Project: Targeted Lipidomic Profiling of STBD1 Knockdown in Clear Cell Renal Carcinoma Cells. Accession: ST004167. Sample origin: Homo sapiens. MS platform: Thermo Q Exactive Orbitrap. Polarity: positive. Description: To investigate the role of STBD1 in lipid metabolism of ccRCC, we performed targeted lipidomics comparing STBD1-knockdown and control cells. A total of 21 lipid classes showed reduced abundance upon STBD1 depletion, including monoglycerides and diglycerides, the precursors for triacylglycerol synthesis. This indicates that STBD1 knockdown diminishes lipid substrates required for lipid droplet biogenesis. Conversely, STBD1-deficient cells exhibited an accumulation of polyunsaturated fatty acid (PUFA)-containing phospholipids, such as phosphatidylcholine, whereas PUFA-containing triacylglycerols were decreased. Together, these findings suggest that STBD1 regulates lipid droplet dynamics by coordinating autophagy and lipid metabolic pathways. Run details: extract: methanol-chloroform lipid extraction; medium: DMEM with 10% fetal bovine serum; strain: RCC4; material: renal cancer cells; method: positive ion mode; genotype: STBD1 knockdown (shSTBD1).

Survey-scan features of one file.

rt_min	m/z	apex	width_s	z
16.62	358.3678	1.2e5	10	-
16.62	992.8617	1.1e5	9	-
16.62	975.7627	1.1e5	10	-
16.62	237.1847	1.1e5	8	-
16.62	235.2053	1.1e5	28	-
16.62	285.2420	9.5e4	18	-
16.62	483.4086	8.1e4	13	-
16.62	584.4733	8.0e4	59	-
16.62	265.2159	8.0e4	48	-
16.62	628.4984	6.9e4	19	-
16.65	915.7768	5.1e5	11	-
16.65	972.8944	2.4e5	13	1
16.65	500.2769	1.5e5	5	-
16.65	377.3260	5.8e4	24	-
16.67	889.7626	4.9e5	5	-
16.67	770.6814	4.2e5	5	-
16.67	858.7908	2.5e5	13	1
16.67	998.9103	9.2e4	6	-
16.67	971.8835	7.6e4	6	-
16.67	867.7748	7.1e4	10	-
16.70	454.2322	8.6e4	24	-
16.73	921.7882	6.5e5	7	1
16.73	591.5349	4.0e5	8	1
16.73	1011.8354	2.6e5	7	1
16.73	589.5557	1.8e5	8	-
16.73	911.7486	1.8e5	7	-
16.73	1040.0684	1.2e5	14	1
16.73	1050.9418	7.1e4	7	-
16.73	302.3054	6.6e4	112	-
16.73	570.5476	6.5e4	45	-
16.73	962.8550	6.3e4	10	-
16.73	277.2159	5.7e4	26	-
16.73	255.1950	5.3e4	8	-
16.73	227.1276	4.9e4	75	-
16.75	788.7183	6.1e5	5	-
16.75	520.5384	4.3e5	17	2
16.75	561.5244	4.2e5	6	1
16.75	565.5194	3.8e5	8	1
16.75	865.7638	3.0e5	14	1
16.75	929.9849	2.9e5	8	-
16.75	526.2930	2.1e5	10	-
16.75	1038.9409	1.6e5	7	-
16.75	563.5059	1.3e5	8	-
16.75	1024.9241	1.2e5	7	-
16.75	996.8955	9.8e4	7	-
16.75	237.2213	6.8e4	231	-
16.75	341.2321	6.4e4	7	-
16.75	685.5508	4.8e4	54	-
16.78	942.8480	4.0e5	13	1
16.78	1032.8954	1.7e5	14	1
16.78	438.3793	1.7e5	290	-
16.78	587.5396	1.6e5	6	-
16.78	256.2634	1.2e5	250	-
16.78	924.8393	1.1e5	6	-
16.78	1014.8839	9.2e4	6	-
16.78	471.4526	6.3e4	142	-
16.78	666.5076	6.1e4	11	-
16.78	512.5037	4.0e4	8	-
16.81	338.3417	6.9e5	282	-
16.81	936.8411	4.8e5	9	-
16.81	294.9516	3.6e5	8	-
16.81	886.8214	3.4e5	16	1
16.81	219.2105	3.0e5	8	-
16.81	217.1949	2.3e5	8	-
16.81	522.5977	2.0e5	189	-
16.81	391.2843	1.7e5	293	-
16.81	528.3091	1.5e5	6	-
16.81	295.2268	1.4e5	134	-
16.81	300.1444	1.3e5	40	-
16.81	272.9695	1.3e5	9	-
16.81	394.3526	9.5e4	14	-
16.81	269.2472	8.4e4	54	-
16.81	844.7833	7.0e4	6	-
16.81	283.1903	6.2e4	87	-
16.81	270.2422	3.8e4	11	-
16.83	502.2931	3.9e5	8	-
16.83	269.2111	3.9e5	665	-
16.83	702.5428	3.1e5	9	1
16.83	274.2739	2.2e5	22	-
16.83	752.5589	2.1e5	9	-
16.83	1000.9255	2.0e5	14	1
16.83	968.8627	1.8e5	11	1
16.83	994.8794	1.7e5	8	-
16.83	230.2477	1.2e5	104	-
16.83	396.4084	9.6e4	11	-
16.83	241.2159	7.1e4	64	-
16.83	283.2632	7.0e4	227	-
16.83	453.3974	4.6e4	22	-
16.83	318.3004	4.5e4	133	-
16.86	631.5660	7.4e5	6	1
16.86	934.8800	5.6e5	8	-
16.86	480.3085	4.7e5	8	-
16.86	925.7637	4.6e5	8	-
16.86	822.7898	4.0e5	8	1
16.86	848.8063	3.0e5	9	1
16.86	960.8964	3.0e5	8	-
16.86	251.2004	2.9e5	152	1
16.86	339.2891	2.7e5	8	-
16.86	549.5240	2.5e5	6	-
16.86	750.5594	2.0e5	234	-
16.86	903.7812	1.8e5	11	-
16.86	279.2319	1.8e5	313	-
16.86	827.7455	1.7e5	6	-
16.86	796.7759	1.5e5	11	-
16.86	600.4674	1.3e5	8	-
16.86	728.5589	1.2e5	9	-
16.86	255.2316	1.1e5	37	-
16.86	558.0767	9.2e4	9	-
16.86	408.3681	8.7e4	14	-
16.86	314.2686	8.7e4	75	-
16.86	313.2370	7.5e4	21	-
16.86	439.3820	6.9e4	21	-
16.89	895.8511	6.5e5	5	-
16.89	899.7454	6.3e5	6	1
16.89	946.8788	6.2e5	8	1
16.89	909.8641	3.6e5	6	-
16.89	341.3048	3.1e5	8	-
16.89	941.7308	2.4e5	6	1
16.89	523.5087	2.1e5	8	-
16.89	384.3341	1.6e5	11	-
16.89	895.8092	1.6e5	6	-
16.89	286.2375	1.4e5	35	-
16.89	384.3473	1.3e5	174	-
16.89	639.5712	1.3e5	6	-
16.89	271.2265	1.3e5	51	-
16.89	283.1748	8.0e4	22	-
16.89	766.5818	7.3e4	228	-
16.89	263.2368	5.5e4	72	-
16.91	917.7933	4.1e5	6	1
16.91	961.8198	3.6e5	8	-
16.91	943.8089	2.9e5	8	1
16.91	746.6807	1.4e5	13	-
16.91	424.3635	1.0e5	198	-
16.94	988.8385	2.1e5	6	-
16.94	891.7787	1.2e5	11	-
16.94	965.8713	1.0e5	8	-
16.94	964.8704	8.8e4	13	-
16.94	255.1954	5.5e4	223	-
16.97	946.9175	2.2e5	6	-
16.97	226.9513	1.8e5	41	-
16.97	949.8199	1.7e5	6	1
16.97	1013.8516	1.6e5	8	1
16.97	285.2425	5.0e4	210	-
16.97	969.8228	4.9e4	9	1
16.97	851.7892	4.1e4	6	-
16.97	299.2218	4.1e4	111	-
16.97	336.3261	3.9e4	139	-
16.97	243.1229	3.3e4	220	-
16.97	385.2946	3.0e4	16	-
16.97	239.2006	2.9e4	213	-
16.99	888.8385	7.3e5	9	1
16.99	871.7730	6.8e5	8	1
16.99	845.7966	5.6e5	6	1
16.99	920.9015	5.2e5	5	-
16.99	878.8547	3.9e5	5	-
16.99	1034.9111	3.7e5	8	1
16.99	852.8377	2.9e5	6	1
16.99	970.8789	2.2e5	8	1
16.99	523.4725	2.0e5	8	-
16.99	591.5366	2.0e5	6	-
16.99	593.5508	1.8e5	6	-
16.99	549.4885	1.6e5	8	-
16.99	565.5193	1.2e5	8	1
16.99	926.8540	9.3e4	6	1
16.99	952.8701	8.8e4	6	-
16.99	1060.9273	8.7e4	6	-
16.99	554.5877	7.6e4	74	-
16.99	293.2110	7.0e4	59	-
16.99	281.2476	6.6e4	213	-
16.99	740.6375	6.3e4	6	-
16.99	571.4613	6.1e4	30	-
16.99	1040.8706	4.5e4	6	-
16.99	420.8851	4.1e4	51	-
16.99	430.9142	3.3e4	9	-
16.99	615.4878	3.2e4	217	-
17.02	893.7946	2.1e5	11	1
17.02	928.9543	2.0e5	9	-
17.02	997.8983	7.9e4	11	-
17.02	615.5715	7.6e4	9	-
17.02	996.8949	7.1e4	11	-
17.02	584.4740	6.1e4	218	-
17.02	437.1936	5.9e4	9	-
17.02	871.8123	5.4e4	8	-
17.02	265.2525	4.3e4	78	-
17.02	372.3474	3.9e4	156	-
17.07	1016.9582	4.0e5	6	1
17.07	1002.9428	3.2e5	6	1
17.07	974.9082	3.1e5	13	1
17.07	914.8540	2.9e5	8	1
17.07	919.8075	1.1e5	13	1
17.07	661.6124	5.7e4	11	-
17.07	485.4681	5.4e4	102	-
17.10	633.5819	6.3e5	6	-
17.10	976.9264	5.5e5	6	1
17.10	966.8848	4.4e5	8	1
17.10	936.8920	3.8e5	6	1
17.10	876.8388	3.3e5	8	1
17.10	480.3088	2.4e5	8	-
17.10	963.9136	2.3e5	6	-
17.10	631.5667	2.2e5	6	1
17.10	659.5977	1.9e5	6	-
17.10	989.8513	1.6e5	8	1
17.10	923.8414	1.6e5	6	-
17.10	730.5753	1.5e5	8	-
17.10	1042.9737	1.3e5	6	1
17.10	833.7966	1.2e5	6	-
17.10	971.8392	1.0e5	8	1
17.10	342.3083	9.0e4	32	-
17.10	223.1689	7.9e4	46	-
17.10	283.2268	6.7e4	237	-
17.10	902.8548	6.6e4	10	-
17.10	217.1069	4.6e4	27	-
17.10	311.2581	4.1e4	50	-
17.10	227.2005	3.9e4	83	-
17.10	385.3499	3.8e4	71	-
17.10	213.1121	3.5e4	50	-
17.10	474.2855	3.0e4	58	-
17.12	922.8758	6.6e5	10	1
17.12	950.9099	6.2e5	6	1
17.12	824.8071	5.7e5	6	1
17.12	855.7780	4.1e5	8	1
17.12	945.8253	3.1e5	8	1
17.12	829.7620	2.4e5	8	1
17.12	496.4213	1.0e5	266	-
17.12	667.6025	9.6e4	6	-
17.12	1015.8633	8.1e4	21	1
17.12	666.5075	6.4e4	19	-
17.12	228.2321	5.8e4	45	-
17.12	665.4611	5.6e4	151	-
17.12	527.4355	5.4e4	226	-
17.12	392.2880	5.1e4	208	-
17.12	217.1950	5.0e4	19	-
17.12	219.2106	5.0e4	22	-
17.12	288.2532	4.9e4	19	-
17.12	229.1434	4.8e4	74	-
17.12	265.0034	4.6e4	30	-
17.12	215.1277	4.5e4	27	-
17.12	233.1898	4.5e4	53	-
17.12	278.8931	4.1e4	42	-
17.12	753.6139	3.7e4	53	-
17.12	249.1848	3.5e4	32	-
17.12	309.2061	3.1e4	58	-
17.12	239.1639	3.1e4	48	-
17.15	1010.9111	4.6e5	10	1
17.15	907.9690	3.4e5	5	-
17.15	859.9327	2.2e5	8	-
17.15	516.3329	7.9e4	226	-
17.15	495.5302	5.6e4	32	-
17.15	362.9263	3.8e4	45	-
17.15	358.3681	3.6e4	202	-
17.15	344.2281	2.9e4	58	-
17.18	972.8959	6.5e5	8	1
17.18	1036.9270	4.0e5	8	1
17.18	951.8363	3.1e5	5	-
17.18	1062.9427	2.5e5	8	1
17.18	1041.8816	6.4e4	6	1
17.18	829.7990	2.6e4	47	-
17.21	617.5872	4.6e5	6	1
17.21	925.8195	3.4e5	6	1
17.21	899.8038	2.1e5	6	1
17.21	998.9103	1.4e5	10	1
17.21	488.3951	4.8e4	10	-
17.21	954.8857	3.8e4	6	-
17.21	250.1778	3.6e4	19	-
17.21	541.4511	3.5e4	141	-
17.21	1024.9246	2.4e4	11	-
17.23	922.9161	5.8e5	5	-
17.23	948.9322	5.6e5	6	1
17.23	880.8690	3.9e5	5	1
17.23	916.8698	2.9e5	10	1
17.23	987.0430	1.4e5	21	1
17.23	921.8246	1.0e5	8	1
17.23	761.5886	4.9e4	50	-
17.23	432.2385	3.8e4	114	-
17.23	280.2352	3.7e4	60	-
17.23	672.5261	3.5e4	24	-
17.23	296.2300	3.4e4	17	-
17.23	201.1485	3.3e4	56	-
17.23	344.3161	3.2e4	141	-
17.23	430.9140	2.9e4	15	-
17.26	943.8891	1.3e5	8	-
17.26	628.4998	4.8e4	212	-
17.26	209.1536	3.8e4	63	-
17.26	245.1384	3.6e4	81	-
17.26	295.9564	3.3e4	30	-
17.26	752.5658	3.0e4	78	-
17.26	207.1744	2.8e4	57	-
17.26	443.4211	2.6e4	34	-
17.28	1044.9900	5.2e5	5	1
17.28	1030.9740	4.0e5	8	1
17.28	1002.9398	2.9e5	13	1
17.28	1071.0066	2.0e5	5	1
17.28	495.0287	1.9e5	29	-
17.28	1017.8835	1.6e5	11	1
17.28	1028.9569	1.4e5	10	1
17.28	982.8282	1.2e5	6	-
17.28	1056.9899	1.0e5	8	1
17.28	228.1958	5.9e4	76	-
17.28	311.2217	5.5e4	225	-
17.28	258.2792	3.7e4	61	-
17.28	267.2318	3.5e4	56	-
17.28	246.2428	3.1e4	75	-
17.31	1018.9733	4.2e5	6	1
17.31	661.6135	3.5e5	6	1
17.31	1004.9567	3.0e5	6	1
17.31	968.9015	2.4e5	6	1
17.31	633.5821	1.9e5	6	1
17.31	904.8705	1.3e5	6	-
17.31	905.8736	1.2e5	6	-
17.31	995.9198	9.7e4	6	-
17.31	994.9167	9.2e4	8	-
17.31	973.8537	9.0e4	6	-
17.31	523.4725	8.4e4	6	-
17.31	549.4880	5.6e4	8	-
17.31	265.1797	4.8e4	29	-
17.31	328.2565	4.5e4	16	-
17.31	269.1744	3.4e4	16	-
17.31	312.2531	3.1e4	16	-
17.31	786.6018	3.0e4	62	-
17.31	497.4242	2.9e4	58	-
17.31	659.5142	2.7e4	72	-
17.31	465.4532	2.6e4	60	-
17.34	878.8545	6.0e5	8	1
17.34	579.5714	4.6e5	7	1
17.34	852.8384	4.2e5	8	1
17.34	607.5667	3.5e5	5	1
17.34	992.9567	3.4e5	7	1
17.34	605.5873	3.1e5	6	1
17.34	978.9406	3.0e5	5	1
17.34	883.8095	2.6e5	6	1
17.34	857.7940	2.5e5	7	-
17.34	339.3453	1.7e5	280	-
17.34	551.5396	1.2e5	5	-
17.34	715.2260	8.2e4	8	2
17.34	731.7145	3.4e4	43	-
17.34	275.2776	3.4e4	85	-
17.34	206.1905	2.9e4	60	-
17.34	459.2494	2.6e4	10	-
17.34	356.3525	2.4e4	67	-
17.36	1000.9273	5.1e5	10	1
17.36	1064.9584	2.7e5	8	1
17.36	1090.9743	1.3e5	5	-
17.36	714.7235	5.7e4	11	1
17.39	979.8678	2.1e5	7	1
17.39	1038.9421	1.9e5	13	1
17.39	953.8511	1.8e5	7	1
17.39	580.6395	7.0e4	7	-
17.39	1026.9430	5.4e4	7	1
17.42	922.8794	4.6e5	7	1
17.42	537.5244	3.8e5	8	-
17.42	923.8406	2.4e5	7	1
17.42	563.5404	2.4e5	7	1
17.42	944.9018	1.6e5	8	1
17.42	645.6188	1.1e5	7	-
17.42	1043.8978	3.7e4	8	-
17.44	849.8276	6.7e5	6	1
17.44	908.9007	1.7e5	5	-
17.44	936.9324	1.6e5	8	-
17.44	596.5976	7.1e4	8	-
17.44	952.9542	4.9e4	11	-
17.44	252.2323	3.5e4	105	-
17.44	298.2742	2.6e4	55	-
17.47	845.9166	7.0e5	8	1
17.47	1019.8982	4.7e5	6	1
17.47	1073.0213	4.3e5	5	1
17.47	415.2117	4.1e5	303	-
17.47	1040.9573	2.7e5	8	1
17.47	1030.9727	2.6e5	10	1
17.47	1059.0052	2.6e5	6	1
17.47	1009.8565	1.3e5	5	-
17.47	1099.0372	1.3e5	5	-
17.47	1085.0199	7.6e4	8	-
17.47	523.6011	7.6e4	110	-
17.47	687.6282	6.5e4	6	-
17.47	298.2459	4.7e4	231	-
17.47	377.3264	4.4e4	123	-
17.47	536.5772	4.3e4	89	-
17.47	1045.9112	4.2e4	10	-
17.47	330.3367	3.7e4	91	-
17.47	493.0176	3.5e4	26	2
17.47	425.3664	2.3e4	39	-
17.50	1047.0049	5.3e5	6	1
17.50	689.6446	3.3e5	6	1
17.50	663.6289	3.2e5	5	-
17.50	1032.9887	3.2e5	6	1
17.50	1004.9547	3.2e5	10	1
17.50	577.5197	2.7e5	8	-
17.50	551.5039	2.5e5	6	-
17.50	906.8858	1.8e5	6	1
17.50	661.6133	1.3e5	10	-
17.50	512.4164	1.1e5	313	-
17.50	614.4844	9.3e4	216	-
17.50	1019.9764	8.5e4	6	-
17.50	419.3159	4.0e4	72	-
17.50	997.9337	4.0e4	6	-
17.50	716.2219	3.6e4	14	-
17.50	270.3155	2.9e4	47	-
17.50	788.6164	2.9e4	45	-
17.50	477.3804	2.5e4	201	-
17.50	233.1536	2.4e4	44	-
